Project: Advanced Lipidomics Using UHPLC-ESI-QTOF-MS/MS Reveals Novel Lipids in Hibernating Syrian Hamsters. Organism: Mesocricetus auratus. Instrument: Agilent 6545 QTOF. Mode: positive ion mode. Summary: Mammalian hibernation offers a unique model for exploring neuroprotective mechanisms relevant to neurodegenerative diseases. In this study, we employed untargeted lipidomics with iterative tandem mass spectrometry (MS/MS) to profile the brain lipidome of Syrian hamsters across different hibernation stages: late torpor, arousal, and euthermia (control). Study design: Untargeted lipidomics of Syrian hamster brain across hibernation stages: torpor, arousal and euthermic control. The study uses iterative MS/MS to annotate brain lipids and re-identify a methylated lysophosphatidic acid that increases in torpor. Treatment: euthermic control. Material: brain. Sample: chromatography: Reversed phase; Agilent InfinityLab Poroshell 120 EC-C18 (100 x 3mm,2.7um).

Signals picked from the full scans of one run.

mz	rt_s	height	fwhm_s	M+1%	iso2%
575.502	756	1.2e3	6	-	-
920.864	756	1.0e3	9	67	-
737.557	757	2.9e3	9	-	-
747.640	757	2.6e3	7	57	-
800.714	757	1.9e3	4	-	-
1102.885	757	1.6e3	5	58	-
1076.870	757	1.3e3	20	99	-
777.669	757	1.0e3	14	-	-
931.803	757	8.0e2	4	-	-
635.644	757	7.6e2	30	-	-
601.518	758	1.4e3	7	-	-
846.692	758	1.2e3	7	59	-
780.751	758	1.1e3	4	-	-
826.716	758	9.2e2	18	-	-
827.714	758	8.4e2	8	-	-
751.658	758	8.2e2	14	-	-
930.763	759	2.7e3	7	60	-
710.712	759	2.6e3	5	49	-
894.692	759	1.3e3	8	59	-
986.771	759	9.9e2	15	-	-
868.747	759	9.1e2	8	-	-
652.645	760	2.3e3	24	37	-
754.739	760	2.3e3	5	51	-
723.641	760	1.8e3	4	-	-
1183.393	760	1.7e3	5	99	105
696.685	760	1.5e3	9	-	-
817.702	760	1.1e3	8	-	-
814.676	760	9.9e2	11	-	-
1143.367	760	9.8e2	4	109	-
739.658	760	9.8e2	20	-	-
647.558	761	6.9e3	6	36	-
642.603	761	6.6e3	6	41	-
453.430	761	5.8e3	6	34	-
481.461	761	2.7e3	4	-	-
199.187	761	8.2e2	31	-	-
663.532	762	2.5e3	6	58	-
625.580	762	1.5e3	5	59	-
1018.818	762	1.1e3	8	62	-
425.397	762	8.8e2	5	-	-
372.321	762	8.6e2	125	-	-
934.879	763	5.8e3	9	77	28
968.805	763	2.8e3	4	59	-
1020.834	763	1.4e3	5	-	-
673.551	763	9.5e2	4	-	-
658.634	763	8.7e2	5	-	-
1276.352	764	3.5e3	5	125	-
1052.872	764	3.5e3	5	63	41
1026.857	764	3.4e3	4	62	-
994.819	764	2.6e3	5	68	-
1078.886	764	1.8e3	7	66	-
869.720	766	3.3e3	13	71	24
717.579	766	1.2e3	4	-	-
741.654	766	9.1e2	4	-	-
702.605	766	9.0e2	4	-	-
795.628	767	6.7e3	4	59	-
817.610	767	4.5e3	4	63	-
1013.796	767	2.7e3	10	65	26
833.585	767	1.9e3	3	-	-
791.686	767	9.3e2	9	-	-
389.259	767	7.8e2	34	-	-
879.775	768	4.2e3	24	57	37
1451.990	768	2.0e3	4	78	48
1259.412	768	2.0e3	5	65	-
575.502	768	1.9e3	4	-	-
1430.008	768	1.8e3	4	86	-
1257.412	768	1.5e3	4	100	-
1473.972	768	9.4e2	4	-	-
649.659	768	8.1e2	22	-	-
603.534	769	2.5e3	7	39	-
721.623	769	2.1e3	5	58	-
724.727	769	1.5e3	5	-	-
933.822	769	8.9e2	5	-	-
403.234	769	8.6e2	132	-	-
665.655	770	6.4e3	22	-	-
736.728	770	1.5e3	5	57	-
1478.006	770	1.3e3	4	87	52
601.518	770	1.2e3	4	-	-
1457.027	770	1.1e3	4	-	-
768.755	770	1.1e3	8	-	-
1078.819	770	9.3e2	6	72	-
659.593	770	8.2e2	7	-	-
753.671	771	3.0e3	9	56	-
712.644	771	1.9e3	8	45	-
950.771	771	1.4e3	4	-	-
610.610	771	1.3e3	5	-	-
607.603	771	1.3e3	20	-	-
667.652	771	1.2e3	26	-	-
132.139	771	8.0e2	37	-	-
1351.371	772	4.0e3	5	107	78
1350.370	772	2.9e3	5	-	-
128.126	772	1.6e3	28	-	-
843.711	772	9.8e2	26	58	-
467.446	772	9.7e2	5	-	-
951.755	773	5.3e3	3	70	-
837.725	773	3.1e3	5	-	-
861.675	773	2.5e3	5	58	-
779.689	773	1.5e3	24	54	-
738.663	773	7.8e2	6	-	-
893.791	774	2.0e3	28	65	-
655.632	774	1.4e3	6	-	-
383.330	774	7.8e2	9	-	-
883.735	775	6.9e3	15	56	20
842.709	775	1.3e3	13	-	-
1331.430	775	1.2e3	4	121	-
847.663	775	7.9e2	14	-	-
909.752	775	7.9e2	10	-	-
805.702	776	1.9e3	14	62	-
874.651	776	9.1e2	46	-	-
764.677	776	8.4e2	14	-	-
118.123	777	1.2e3	63	-	-
1054.819	777	9.4e2	7	74	-
393.007	777	7.7e2	52	-	-
656.618	778	5.4e3	5	49	-
397.367	778	5.4e3	5	34	-
661.574	778	5.0e3	5	53	-
677.549	778	2.7e3	5	-	-
565.556	778	2.1e3	4	-	-
738.743	779	2.3e3	6	-	-
831.717	779	1.6e3	11	65	-
962.910	779	1.4e3	9	77	-
1022.851	779	1.1e3	5	-	-
852.769	779	9.2e2	19	-	-
666.658	780	2.9e3	24	-	-
782.769	780	1.9e3	6	68	-
996.836	780	1.4e3	4	-	-
746.699	780	9.0e2	14	-	-
1080.903	780	8.3e2	4	75	-
723.640	780	8.3e2	4	-	-
675.589	781	3.8e3	7	43	-
481.461	781	2.4e3	7	39	-
1424.388	781	2.0e3	4	136	-
691.563	781	1.8e3	6	44	-
767.689	781	1.8e3	22	-	-
1054.887	781	1.5e3	4	64	-
453.429	781	9.9e2	4	-	-
443.345	781	9.8e2	339	-	-
608.607	781	9.6e2	19	-	-
670.633	782	4.0e3	6	43	-
898.753	782	3.5e3	14	37	19
603.534	782	2.6e3	6	50	-
907.808	782	1.9e3	32	63	-
1480.021	782	1.6e3	5	93	-
1458.040	782	1.5e3	4	89	-
876.859	782	1.4e3	5	-	-
509.493	782	1.2e3	4	-	-
653.612	782	1.1e3	8	58	-
1502.002	782	1.1e3	4	-	-
659.512	782	9.1e2	348	-	-
793.706	783	1.5e3	26	62	-
1405.449	783	1.2e3	4	101	-
1004.803	783	1.1e3	8	75	-
1041.828	784	1.1e3	11	71	-
318.279	784	7.9e2	72	-	-
897.750	785	6.0e3	13	-	-
856.723	785	1.2e3	15	-	-
778.691	785	1.0e3	13	-	-
924.014	785	8.4e2	61	-	-
752.677	785	7.7e2	13	-	-
332.331	786	4.7e3	433	-	-
819.718	786	2.4e3	13	63	-
857.728	786	1.2e3	20	-	-
921.743	786	1.1e3	5	71	-
880.718	786	8.8e2	4	-	-
1030.819	786	8.6e2	10	-	-
227.001	787	8.7e2	9	-	-
465.388	788	9.7e2	45	-	-
679.671	789	3.0e3	20	53	-
845.733	789	1.7e3	13	66	-
411.383	789	1.0e3	5	-	-
1540.434	790	7.0e3	5	134	103
1539.434	790	4.5e3	5	-	-
1499.409	790	2.2e3	5	118	93
1498.407	790	1.4e3	4	-	-
752.759	790	1.2e3	7	-	-
796.785	790	1.2e3	9	-	-
681.650	790	1.1e3	33	-	-
921.824	790	7.8e2	12	-	-
871.744	791	1.3e3	17	51	-
764.759	791	1.1e3	13	-	-
745.631	791	1.0e3	7	-	-
804.707	791	7.6e2	10	-	-
781.703	792	5.1e3	7	46	16
740.676	792	2.6e3	8	57	-
226.989	792	1.2e3	51	-	-
761.600	792	9.1e2	13	67	-
725.677	792	3.5e3	7	-	-
167.154	792	1.8e3	368	-	-
131.162	792	1.3e3	351	-	-
1112.903	792	1.1e3	9	74	-
807.719	793	3.9e3	9	61	-
766.693	793	2.0e3	9	-	-
694.691	793	2.0e3	19	-	-
110.084	793	8.6e2	6	-	-
787.619	793	8.2e2	5	-	-
875.694	794	1.0e3	17	63	-
891.669	794	9.7e2	14	57	-
1086.888	794	9.6e2	12	64	-
870.740	795	1.9e3	15	-	-
877.845	795	1.7e3	7	65	-
333.300	795	8.8e2	9	-	-
833.735	796	5.5e3	13	61	-
797.662	796	1.3e3	10	51	-
813.638	796	8.3e2	10	-	-
792.708	797	2.1e3	11	-	-
197.081	797	1.6e3	5	-	-
951.758	797	1.5e3	5	-	-
645.497	797	8.2e2	321	-	-
925.778	798	4.8e3	15	60	-
126.128	798	2.4e3	363	-	-
1005.952	798	9.2e2	37	-	-
1614.454	799	4.6e3	5	129	-
693.687	799	4.0e3	20	-	-
859.750	799	3.8e3	12	53	-
1613.452	799	2.8e3	5	-	-
937.796	799	2.0e3	7	69	-
1574.426	799	1.8e3	5	63	67
469.393	799	1.5e3	425	-	-
695.670	799	1.3e3	22	-	-
818.723	799	1.2e3	13	-	-
1573.426	799	1.1e3	4	-	-
226.993	799	8.2e2	4	-	-
885.763	800	1.5e3	16	-	-
766.774	801	2.3e3	7	50	-
684.650	801	2.3e3	6	49	-
726.680	801	2.2e3	6	-	-
689.605	801	1.8e3	6	-	-
425.399	801	1.8e3	6	-	-
705.578	801	1.4e3	4	-	-
810.801	801	1.3e3	10	52	-
1006.819	801	9.8e2	9	67	-
1006.957	801	9.3e2	34	-	-
795.719	802	4.7e3	15	56	19
754.691	802	2.6e3	12	53	-
1032.835	802	1.5e3	10	78	29
935.839	802	1.2e3	21	66	-
888.850	802	1.1e3	5	-	-
927.788	802	1.1e3	21	-	-
775.622	802	9.3e2	12	-	-
703.621	803	3.1e3	7	50	-
698.665	803	3.1e3	7	44	-
719.594	803	1.8e3	6	52	-
509.493	803	1.6e3	6	-	-
453.430	803	1.2e3	5	-	-
708.708	803	1.0e3	21	56	-
110.084	803	9.0e2	37	-	-
780.707	804	2.1e3	12	-	-
904.890	804	2.0e3	9	55	-
537.526	804	1.1e3	4	-	-
880.801	804	8.1e2	11	78	-
886.767	804	7.6e2	16	-	-
821.734	805	4.8e3	13	51	-
785.662	805	8.7e2	14	-	-
319.283	805	7.9e2	176	-	-
707.702	806	1.8e3	21	-	-
405.368	806	1.3e3	351	-	-
991.827	806	1.3e3	11	67	-
198.185	807	4.0e3	383	-	-
112.112	807	3.6e3	368	-	-
903.726	807	1.1e3	14	61	-
847.750	808	6.2e3	13	54	-
806.723	808	2.2e3	13	-	-
899.779	808	1.4e3	21	43	-
811.679	808	1.4e3	12	54	-
827.653	808	1.0e3	12	59	-
166.159	808	9.7e2	234	-	-
741.653	809	1.7e3	9	45	-
128.125	809	1.2e3	7	-	-
1688.472	810	2.7e3	5	127	-
873.765	810	2.6e3	16	61	-
1687.471	810	1.4e3	4	-	-
832.738	810	9.6e2	13	-	-
465.388	810	8.9e2	10	-	-
919.700	811	9.9e2	11	74	-
298.346	811	7.7e2	39	-	-
725.655	812	8.1e2	9	-	-
226.989	813	1.3e3	22	-	-
768.707	814	6.1e3	9	56	18
773.661	814	2.4e3	10	55	-
789.635	814	2.2e3	9	45	-
445.378	814	1.2e3	93	-	-
709.682	814	1.1e3	21	52	-
780.791	814	1.0e3	10	71	-
792.792	815	9.0e2	11	-	-
523.509	815	7.9e2	5	-	-
753.708	816	4.1e3	6	57	18
815.651	816	1.4e3	11	75	46
333.334	816	1.4e3	402	-	-
717.636	816	1.3e3	6	60	-
712.681	816	1.3e3	6	55	-
794.723	817	3.8e3	11	-	-
393.298	817	8.4e2	56	-	-
429.374	818	2.6e3	9	-	-
721.717	818	2.1e3	23	-	-
799.678	818	1.5e3	12	61	-
954.816	818	1.2e3	20	37	-
913.796	819	5.2e3	7	55	-
820.739	819	3.8e3	13	-	-
905.876	819	2.9e3	11	67	20
898.775	819	1.6e3	23	-	-
963.812	819	1.5e3	5	68	86
872.770	819	1.3e3	8	-	-
847.822	819	9.3e2	9	58	-
937.799	820	2.6e3	5	63	-
825.694	820	2.2e3	12	52	-
841.667	820	1.6e3	11	57	-
699.638	820	9.7e2	4	-	-
877.724	820	8.7e2	8	-	-
846.753	821	1.8e3	14	-	-
953.813	821	1.6e3	20	-	-
157.140	821	1.3e3	324	-	-
887.781	822	5.3e3	16	59	-
722.722	822	1.3e3	25	-	-
851.710	822	8.8e2	13	75	-
867.683	823	7.9e2	14	-	-
267.017	824	1.2e3	247	-	-
878.824	824	7.9e2	9	82	-
794.806	826	1.8e3	12	54	-
723.698	826	1.7e3	15	53	-
782.723	827	6.2e3	12	49	17
787.678	827	2.5e3	12	52	-
803.652	827	2.1e3	14	60	-
736.745	827	7.7e2	11	-	-
272.258	828	9.3e2	253	-	-
465.388	828	8.0e2	6	-	-
726.697	829	3.8e3	6	48	-
731.652	829	3.8e3	5	43	-
537.525	829	2.4e3	6	40	-
747.626	829	2.1e3	7	56	-
481.462	829	1.1e3	5	-	-
908.830	829	1.1e3	8	51	-
808.738	830	3.3e3	13	-	-
813.693	830	1.5e3	14	58	-
829.667	830	1.3e3	14	65	-
932.922	830	1.2e3	10	67	-
839.710	830	1.1e3	14	61	-
154.141	830	9.0e2	69	-	-
325.227	831	1.2e3	135	-	-
185.168	831	1.1e3	123	-	-
967.828	832	5.6e3	9	51	21
834.753	832	2.5e3	14	-	-
216.959	832	1.2e3	288	-	-
855.683	832	1.1e3	13	67	-
926.800	832	1.0e3	16	91	-
860.768	832	7.6e2	12	-	-
226.991	833	1.0e3	9	-	-
477.368	833	8.9e2	202	-	-
963.870	833	7.7e2	48	95	-
901.798	834	3.0e3	19	56	-
949.782	834	1.5e3	4	-	-
948.780	834	1.5e3	6	-	-
735.733	834	1.3e3	16	-	-
931.755	834	1.0e3	8	79	-
953.736	834	8.1e2	4	-	-
737.713	835	9.4e2	29	62	-
892.878	835	9.2e2	8	73	-
445.381	838	1.2e3	251	-	-
276.144	840	2.2e3	385	-	-
564.359	841	1.4e3	427	-	-
300.988	841	9.2e2	317	-	-
393.008	841	8.1e2	49	-	-
801.693	842	4.3e3	9	63	20
817.668	842	3.9e3	11	49	24
465.388	842	8.0e2	47	-	-
874.785	843	3.6e3	9	-	-
900.801	843	2.1e3	9	-	-
879.741	843	2.1e3	9	54	-
905.755	843	1.4e3	7	57	-
226.990	843	1.4e3	69	-	-
921.729	843	1.2e3	8	59	-
848.769	844	4.0e3	13	-	-
781.738	844	3.4e3	7	55	14
895.715	844	1.7e3	8	59	-
869.699	844	1.6e3	13	68	31
740.711	844	9.4e2	6	-	-
745.667	844	9.3e2	5	-	-
822.754	845	4.5e3	12	-	-
853.726	845	2.0e3	11	57	-
843.683	845	1.9e3	11	64	31
827.709	845	1.9e3	13	75	-
270.000	845	7.8e2	62	-	-
450.341	846	8.6e2	330	-	-
965.830	847	1.5e3	5	63	-
933.907	848	1.7e3	10	80	-
128.126	848	1.4e3	9	-	-
468.389	850	4.3e3	461	-	-
110.084	850	9.6e2	27	-	-
140.143	851	1.1e3	228	-	-
428.376	851	1.1e3	347	-	-
392.990	851	8.3e2	49	-	-
444.308	851	7.6e2	141	-	-
749.748	852	1.1e3	29	-	-
370.991	852	9.7e2	322	-	-
558.437	852	7.7e2	26	-	-
906.858	855	1.4e3	10	60	-
196.181	856	1.1e3	213	-	-
877.796	857	6.8e3	15	54	-
159.000	857	1.4e3	217	-	-
822.838	857	1.3e3	9	70	-
857.699	857	9.7e2	15	55	-
386.381	857	7.9e2	295	-	-
